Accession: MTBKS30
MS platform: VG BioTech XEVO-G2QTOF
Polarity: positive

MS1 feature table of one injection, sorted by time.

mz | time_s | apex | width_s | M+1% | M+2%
377.085 | 184 | 3.9e2 | 2 | - | -
182.053 | 184 | 3.9e2 | 1 | - | -
914.222 | 184 | 3.7e2 | 2 | - | -
558.113 | 184 | 8.4e2 | 1 | - | -
601.087 | 184 | 6.4e2 | 3 | - | -
728.667 | 184 | 4.9e2 | 2 | - | -
145.064 | 184 | 4.8e2 | 1 | - | -
395.057 | 184 | 6.5e2 | 3 | - | -
1118.192 | 184 | 4.2e2 | 1 | 76 | -
515.113 | 184 | 8.9e2 | 1 | - | -
707.196 | 184 | 8.5e2 | 1 | - | -
191.143 | 184 | 5.8e2 | 2 | - | -
354.096 | 184 | 5.1e2 | 2 | - | -
499.113 | 184 | 4.0e2 | 1 | - | -
731.178 | 184 | 3.3e2 | 3 | - | -
747.157 | 184 | 3.9e2 | 1 | - | -
913.222 | 184 | 5.9e2 | 2 | - | -
173.134 | 184 | 4.0e2 | 1 | - | -
1116.172 | 184 | 3.9e2 | 1 | - | -
135.043 | 184 | 6.4e2 | 4 | - | -
323.053 | 185 | 3.3e2 | 1 | 20 | -
517.130 | 185 | 3.9e2 | 1 | - | -
729.170 | 185 | 3.8e2 | 1 | - | -
173.130 | 185 | 3.6e2 | 2 | - | -
913.699 | 185 | 6.5e2 | 2 | - | -
708.190 | 185 | 5.5e2 | 1 | - | -
270.005 | 185 | 5.3e2 | 1 | - | -
543.637 | 185 | 5.1e2 | 3 | - | -
709.183 | 185 | 5.7e2 | 1 | - | -
1116.219 | 185 | 7.2e2 | 2 | - | -
499.125 | 185 | 4.9e2 | 1 | - | -
764.117 | 185 | 3.4e2 | 2 | - | -
338.094 | 185 | 4.6e2 | 1 | - | -
762.118 | 185 | 4.8e2 | 1 | - | -
1063.298 | 185 | 3.7e2 | 1 | - | -
1115.199 | 185 | 3.4e2 | 1 | - | -
401.159 | 186 | 7.6e2 | 1 | - | -
728.169 | 186 | 7.4e2 | 3 | 61 | -
1117.245 | 186 | 4.1e2 | 1 | - | -
913.194 | 186 | 7.7e2 | 2 | 54 | -
913.711 | 186 | 6.0e2 | 2 | 68 | -
377.084 | 186 | 5.8e2 | 2 | - | -
335.077 | 186 | 3.4e2 | 2 | - | -
338.098 | 186 | 3.6e2 | 1 | - | -
578.265 | 186 | 4.9e2 | 2 | - | -
515.133 | 186 | 3.8e2 | 2 | - | -
1118.221 | 186 | 3.4e2 | 3 | - | -
551.112 | 186 | 5.5e2 | 1 | - | -
551.636 | 186 | 3.4e2 | 1 | - | -
1116.178 | 186 | 4.4e2 | 1 | - | -
913.681 | 186 | 3.4e2 | 1 | 58 | -
601.095 | 186 | 5.4e2 | 1 | - | -
1116.198 | 186 | 8.8e2 | 1 | - | -
708.188 | 186 | 3.3e2 | 1 | - | -
561.107 | 187 | 8.3e2 | 2 | 20 | -
561.620 | 187 | 3.3e2 | 1 | - | -
401.163 | 187 | 7.9e2 | 1 | - | -
474.257 | 187 | 5.8e2 | 1 | - | -
762.105 | 187 | 5.6e2 | 2 | - | -
728.678 | 187 | 4.6e2 | 1 | 20 | -
543.138 | 187 | 8.0e2 | 1 | - | -
737.158 | 187 | 5.4e2 | 1 | 20 | -
139.038 | 187 | 3.3e2 | 1 | - | -
190.049 | 187 | 7.5e2 | 1 | - | -
461.225 | 187 | 3.6e2 | 1 | - | -
147.046 | 187 | 4.9e2 | 1 | - | -
474.266 | 187 | 4.6e2 | 1 | - | -
558.608 | 187 | 4.3e2 | 1 | - | -
371.114 | 187 | 6.2e2 | 3 | - | -
736.641 | 187 | 3.6e2 | 1 | - | -
129.054 | 187 | 3.5e2 | 3 | - | -
153.090 | 187 | 7.5e2 | 3 | - | -
202.126 | 187 | 3.5e2 | 2 | - | -
343.082 | 187 | 3.4e2 | 1 | - | -
179.031 | 187 | 7.1e2 | 3 | - | -
693.204 | 188 | 4.6e2 | 2 | - | -
472.237 | 189 | 7.6e2 | 2 | - | -
344.136 | 189 | 7.2e2 | 2 | - | -
578.257 | 189 | 5.8e2 | 4 | - | -
217.156 | 189 | 3.5e2 | 3 | - | -
365.062 | 189 | 7.1e2 | 1 | - | -
301.069 | 190 | 3.5e2 | 1 | - | -
693.207 | 190 | 3.9e2 | 1 | 41 | -
594.253 | 190 | 3.4e2 | 2 | - | -
357.107 | 190 | 3.8e2 | 1 | - | -
707.181 | 190 | 5.4e2 | 1 | - | -
179.036 | 190 | 3.7e2 | 1 | - | -
133.065 | 190 | 5.5e2 | 3 | - | -
535.151 | 191 | 8.5e2 | 1 | - | -
354.090 | 191 | 5.9e2 | 1 | - | -
325.065 | 191 | 4.2e2 | 2 | - | -
343.084 | 191 | 3.6e2 | 1 | - | -
495.220 | 191 | 4.4e2 | 1 | - | -
356.114 | 191 | 8.8e2 | 1 | - | -
325.069 | 191 | 8.7e2 | 1 | - | -
535.144 | 191 | 6.0e2 | 2 | - | -
181.054 | 191 | 3.9e2 | 1 | - | -
400.154 | 191 | 3.3e2 | 2 | - | -
710.197 | 191 | 3.7e2 | 1 | - | -
693.202 | 191 | 3.7e2 | 1 | 31 | -
